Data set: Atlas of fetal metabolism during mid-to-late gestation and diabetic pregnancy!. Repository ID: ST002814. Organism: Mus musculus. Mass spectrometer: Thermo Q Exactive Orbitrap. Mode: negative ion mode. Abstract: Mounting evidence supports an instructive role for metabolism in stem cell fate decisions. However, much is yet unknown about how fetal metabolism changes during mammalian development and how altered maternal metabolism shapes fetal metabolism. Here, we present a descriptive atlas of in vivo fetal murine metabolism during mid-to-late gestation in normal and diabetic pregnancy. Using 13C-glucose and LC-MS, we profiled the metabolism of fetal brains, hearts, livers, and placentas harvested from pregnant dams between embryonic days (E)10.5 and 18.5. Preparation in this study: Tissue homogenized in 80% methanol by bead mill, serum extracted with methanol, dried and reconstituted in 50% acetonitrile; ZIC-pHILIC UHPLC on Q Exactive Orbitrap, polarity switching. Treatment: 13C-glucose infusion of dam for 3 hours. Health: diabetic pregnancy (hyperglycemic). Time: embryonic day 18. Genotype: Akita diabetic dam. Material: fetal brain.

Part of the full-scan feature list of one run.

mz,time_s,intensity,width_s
273.8828,760,2.2e4,48
560.1202,760,1.8e4,13
195.0503,760,1.7e4,62
554.1026,760,1.6e4,17
369.1972,763,2.1e5,20
195.9049,763,1.1e5,58
229.0612,763,9.4e4,27
271.0811,763,8.9e4,30
235.9530,763,7.7e4,33
174.1008,763,7.6e4,27
384.1917,763,7.4e4,30
178.0588,763,7.2e4,27
257.0864,763,6.3e4,27
521.3268,763,6.3e4,17
391.1794,763,5.6e4,24
319.0629,763,5.0e4,24
192.9106,763,3.8e4,58
182.9956,763,3.5e4,135
336.8979,763,3.1e4,119
369.1850,763,2.8e4,20
411.0893,763,2.5e4,115
385.1612,763,2.1e4,17
407.0481,763,2.0e4,23
543.3102,763,1.9e4,13
388.8912,763,1.8e4,33
251.0524,763,1.8e4,30
467.1748,763,1.8e4,20
290.8935,763,1.6e4,62
407.1424,763,1.6e4,17
173.1344,763,1.5e4,24
173.1133,763,1.3e4,20
173.0883,763,1.3e4,20
373.0653,763,1.2e4,20
235.0783,766,1.2e5,30
170.9959,766,9.7e4,225
293.0630,766,8.2e4,30
213.0835,766,7.8e4,27
279.0683,766,7.3e4,30
295.0331,766,4.9e4,30
211.0594,766,3.7e4,30
362.1473,766,3.4e4,27
343.0627,766,3.2e4,27
173.0771,766,2.9e4,23
173.0407,766,2.6e4,24
335.0259,766,2.1e4,27
295.0421,766,2.0e4,27
391.1667,766,2.0e4,20
485.0251,766,2.0e4,27
173.0972,766,1.8e4,20
475.1623,766,1.7e4,17
347.0687,766,1.6e4,17
293.0504,766,1.6e4,27
381.2026,766,1.5e4,242
489.1565,766,1.4e4,17
138.9863,766,1.3e4,321
182.8992,770,9.2e4,49
301.0503,770,5.6e4,33
253.0763,770,5.4e4,30
315.0444,770,3.4e4,27
154.0610,770,3.2e4,41
319.0484,770,2.4e4,30
233.9237,770,2.3e4,87
94.9553,770,2.3e4,40
182.9467,770,2.3e4,65
241.0592,770,1.4e4,90
337.0270,770,1.4e4,17
234.9207,770,1.4e4,70
172.8964,770,1.2e4,134
154.9462,773,1.5e5,141
232.9241,773,1.4e5,109
173.9565,773,1.2e5,137
174.9538,773,8.0e4,126
317.0237,773,1.6e4,13
135.0286,773,1.5e4,172
341.0426,773,1.3e4,23
174.9460,777,3.8e4,144
308.0572,777,2.6e4,155
184.9516,777,1.9e4,45
94.9680,777,1.8e4,62
94.9917,780,1.6e5,90
198.9534,780,5.4e4,189
180.9513,780,1.3e4,158
112.9361,783,3.5e4,24
209.1011,786,5.9e4,27
184.9342,786,2.7e4,51
317.8735,786,1.8e4,28
307.0793,786,1.6e4,54
249.0941,786,1.3e4,28
182.9353,790,9.3e4,38
182.9876,790,6.8e4,27
94.9690,790,2.4e4,38
310.9018,790,2.3e4,105
350.8598,790,1.3e4,94
449.1043,794,1.3e5,18
258.9207,794,4.3e4,179
298.9131,794,4.0e4,169
182.9938,794,3.1e4,10
136.9484,794,2.9e4,166
192.9187,794,2.8e4,169
471.0865,794,2.5e4,18
224.0483,794,2.2e4,18
178.9023,794,1.6e4,207
155.9458,794,1.5e4,183
174.9171,794,1.3e4,201
182.9565,797,6.1e4,101
124.0061,797,3.8e4,130
276.9320,797,3.3e4,147
220.9356,797,2.9e4,204
152.9258,797,2.6e4,159
136.9609,797,2.6e4,183
139.0058,797,1.6e4,208
292.8912,797,1.3e4,120
132.9831,801,2.2e4,169
184.9534,801,1.7e4,38
238.8882,801,1.6e4,38
286.0129,801,1.6e4,148
182.9305,804,4.2e4,35
176.9411,804,3.3e4,215
182.9820,804,2.0e4,69
196.9279,804,2.0e4,152
320.8958,804,1.8e4,106
258.8913,804,1.6e4,205
206.0460,807,7.2e4,219
74.9925,807,6.5e4,242
182.9383,807,6.0e4,25
158.9429,807,5.1e4,219
118.9503,807,4.6e4,190
182.9978,807,2.5e4,85
94.9698,811,2.3e4,22
174.9403,811,1.3e4,156
194.9392,815,3.1e4,183
197.9571,815,1.4e4,182
168.9478,815,1.2e4,176
182.9901,818,8.8e4,87
184.9871,818,3.1e4,43
257.9242,818,1.2e4,148
182.9878,825,7.8e4,22
260.8734,829,1.6e5,29
282.8553,829,5.3e4,25
185.0289,829,2.5e4,68
137.9393,829,2.2e4,358
378.8428,829,2.0e4,25
300.8532,829,1.9e4,25
208.9339,829,1.9e4,137
95.0045,829,1.8e4,68
138.9310,829,1.7e4,25
322.8477,829,1.6e4,25
184.9371,829,1.6e4,142
276.8472,829,1.5e4,25
358.8499,829,1.5e4,36
152.9700,829,1.4e4,159
278.8712,829,1.3e4,18
118.9409,832,7.1e4,29
240.8954,832,1.3e4,25
280.8601,832,1.3e4,25
406.9018,840,1.6e5,128
340.8393,843,1.3e5,29
158.9242,843,1.2e5,32
362.8215,843,3.9e4,29
358.8375,843,3.2e4,39
178.9143,843,2.6e4,29
484.8790,843,1.8e4,50
380.8194,843,1.7e4,29
297.1526,843,1.3e4,219
182.8989,847,9.1e4,36
384.8036,847,1.4e4,25
137.0263,847,1.2e4,211
250.0363,850,6.1e4,215
184.9516,850,1.7e4,43
183.0303,854,8.1e4,54
416.8330,854,1.3e4,128
182.8965,861,8.4e4,29
313.9306,861,1.4e4,172
290.0165,861,1.2e4,184
183.0278,865,8.9e4,14
268.0709,872,2.6e4,173
142.9619,872,2.0e4,212
172.9757,872,1.6e4,173
398.8238,876,7.7e4,29
134.9598,876,5.5e4,222
184.9322,876,2.4e4,29
198.9079,876,1.8e4,18
209.8924,876,1.8e4,29
182.9876,879,6.6e4,36
184.8948,879,2.9e4,39
420.8057,879,1.6e4,25
182.8989,883,9.0e4,39
123.9452,883,2.3e4,60
94.9693,883,1.7e4,25
348.8607,883,1.3e4,156
183.0296,886,9.9e4,64
158.9749,886,2.4e4,204
150.9369,886,1.7e4,173
330.9130,886,1.3e4,181
182.9367,890,8.7e4,46
182.9772,890,2.3e4,232
156.9420,893,1.9e5,215
182.8959,893,8.4e4,15
280.9050,893,2.3e4,198
190.9180,893,2.0e4,169
372.8759,893,2.0e4,142
214.9330,893,1.8e4,173
430.8727,893,1.4e4,149
232.9365,893,1.2e4,150
140.9644,897,1.3e5,215
182.9917,897,8.3e4,28
184.9892,897,2.7e4,28
188.9536,897,2.0e4,173
182.9961,901,2.1e4,78
256.8903,901,2.0e4,174
152.9824,901,1.7e4,114
388.8534,901,1.5e4,114
172.9693,904,1.9e5,178
328.9246,904,1.9e5,160
392.8630,904,3.6e4,153
414.8446,904,3.1e4,167
252.9436,904,2.0e4,142
255.9183,904,1.6e4,149
114.9503,907,2.4e4,261
105.9346,911,2.8e4,398
148.9607,911,2.8e4,169
184.9311,911,2.2e4,14
156.9386,911,1.5e4,184
250.9473,914,2.4e5,157
182.9791,914,2.2e4,53
172.9162,914,2.0e4,173
212.9497,914,1.6e4,114
305.9940,914,1.3e4,188
154.9711,918,2.2e4,107
314.8857,922,9.6e4,167
251.9468,922,2.7e4,142
394.8592,922,1.3e4,157
254.9188,925,1.4e5,167
182.9353,925,8.9e4,50
182.9880,925,7.6e4,39
154.9586,925,4.5e4,174
184.9325,925,2.9e4,39
165.9423,925,1.6e4,195
316.8819,925,1.3e4,114
234.9320,932,1.9e4,195
198.9486,932,1.6e4,110
182.9564,936,5.2e4,42
238.8911,936,1.8e4,56
436.8260,936,1.3e4,135
182.9911,939,8.8e4,21
336.8677,939,3.5e4,142
184.9885,939,3.0e4,21
272.0185,939,2.4e4,215
354.8782,943,6.2e4,131
300.9039,943,1.9e4,67
189.9577,943,1.6e4,205
270.8927,943,1.4e4,157
222.9144,950,1.3e5,195
180.9572,950,1.1e5,199
520.8087,950,1.7e4,57
315.8853,950,1.7e4,138
256.9156,950,1.4e4,156
224.9472,950,1.3e4,202
194.9515,953,9.9e4,138
306.8970,953,3.6e4,74
442.8308,953,1.5e4,46
227.9152,953,1.5e4,42
182.8965,957,9.3e4,36
294.9112,957,3.8e4,88
290.0290,957,3.3e4,205
320.8904,957,2.1e4,60
344.8525,957,1.8e4,49
420.8499,957,1.3e4,78
224.9150,961,5.4e4,78
376.8601,961,4.4e4,71
276.9010,961,2.3e4,95
94.9547,961,2.1e4,148
248.9273,964,1.8e4,60
255.9004,964,1.3e4,25
229.9504,964,1.2e4,46
342.8727,967,2.7e4,46
206.9366,967,2.5e4,110
183.0300,971,9.5e4,42
312.0109,971,5.2e4,70
264.9081,971,3.8e4,53
260.9232,971,2.3e4,53
247.9116,971,1.8e4,46
246.9295,975,1.1e5,67
328.8785,975,8.8e4,49
312.9014,975,6.3e4,49
262.9078,975,5.5e4,56
234.9443,975,4.3e4,56
146.9648,975,3.1e4,42
426.8547,975,3.0e4,39
460.8419,975,2.2e4,67
316.8928,975,2.0e4,43
482.8244,975,1.9e4,42
286.9221,975,1.7e4,42
323.8741,975,1.7e4,35
300.8938,975,1.4e4,35
206.9106,975,1.3e4,46
138.9817,975,1.3e4,146
200.9565,978,1.1e5,73
394.8497,978,7.1e4,28
377.9825,978,3.9e4,49
352.8936,978,3.9e4,42
288.8864,978,3.9e4,56
418.8661,978,3.8e4,21
434.8416,978,3.7e4,35
300.9163,978,3.7e4,35
239.9290,978,3.5e4,21
370.8719,978,3.4e4,24
448.8365,978,3.2e4,21
378.8729,978,2.9e4,21
429.8369,978,2.9e4,14
388.8647,978,2.8e4,14
292.9088,978,2.8e4,45
368.8682,978,2.7e4,28
330.8802,978,2.4e4,38
238.9126,978,1.9e4,24
184.9516,978,1.9e4,73
382.8648,978,1.6e4,35
532.8193,978,1.5e4,18
386.8623,978,1.4e4,35
266.9289,982,9.8e4,41
291.8950,982,8.4e4,24
372.8927,982,7.8e4,24
311.8907,982,6.7e4,20
332.9006,982,6.2e4,27
250.9201,982,6.1e4,24
371.8696,982,4.0e4,13
421.8497,982,3.6e4,14
306.9213,982,3.5e4,27
318.8878,982,3.3e4,10
424.8525,982,3.0e4,13
436.8438,982,3.0e4,20
258.9087,982,2.9e4,17
283.9062,982,2.8e4,21
417.9750,982,2.5e4,28
338.8845,982,2.4e4,13
432.8580,982,2.2e4,21
304.9009,982,1.7e4,13
434.8559,982,1.6e4,13
397.8585,985,8.4e4,20
344.8762,985,8.3e4,24
356.8844,985,7.5e4,20
364.8723,985,7.2e4,24
336.8881,985,6.8e4,17
409.8665,985,6.8e4,17
303.9019,985,6.5e4,20
373.8845,985,6.1e4,17
438.8643,985,5.7e4,24
389.8694,985,5.1e4,20
417.8556,985,5.1e4,20
384.8754,985,4.5e4,20
478.8567,985,3.2e4,24
330.8963,985,2.6e4,14
406.8698,985,2.4e4,17
213.0776,985,1.8e4,427
103.0136,985,1.6e4,407
646.7831,985,1.3e4,14
210.0797,985,1.3e4,28
100.9728,988,8.8e4,17
348.3869,988,8.1e4,24
366.8850,988,6.3e4,20
450.8410,988,6.2e4,20
495.8343,988,5.6e4,20
503.8230,988,5.6e4,24
419.8660,988,5.1e4,17
462.8485,988,5.1e4,20
538.8197,988,5.0e4,17
523.8191,988,4.8e4,17
556.8051,988,4.6e4,17
515.8305,988,4.4e4,17
346.8877,988,4.3e4,13
470.8360,988,4.1e4,24
548.8157,988,4.0e4,17
452.8516,988,4.0e4,24
399.8696,988,3.9e4,13
485.8376,988,3.9e4,14
558.8156,988,3.5e4,20
101.9795,988,3.4e4,42
576.8008,988,3.4e4,17
333.8980,988,3.4e4,13
555.8084,988,2.9e4,13
568.8124,988,2.9e4,13
386.8803,988,2.6e4,13
788.7386,988,2.5e4,14
682.7664,988,2.5e4,13
313.9022,988,2.2e4,21
588.7937,988,2.1e4,20
546.8238,992,1.9e5,24
685.7726,992,1.6e5,17
654.7863,992,1.3e5,17
771.7419,992,1.3e5,17
453.8492,992,1.0e5,20
314.8994,992,8.8e4,20
401.3691,992,8.5e4,20
526.8265,992,8.3e4,17
368.3830,992,8.3e4,20
908.7062,992,8.2e4,17
791.7384,992,7.1e4,14
802.7388,992,7.0e4,14
601.8028,992,6.7e4,20
696.7763,992,5.5e4,17
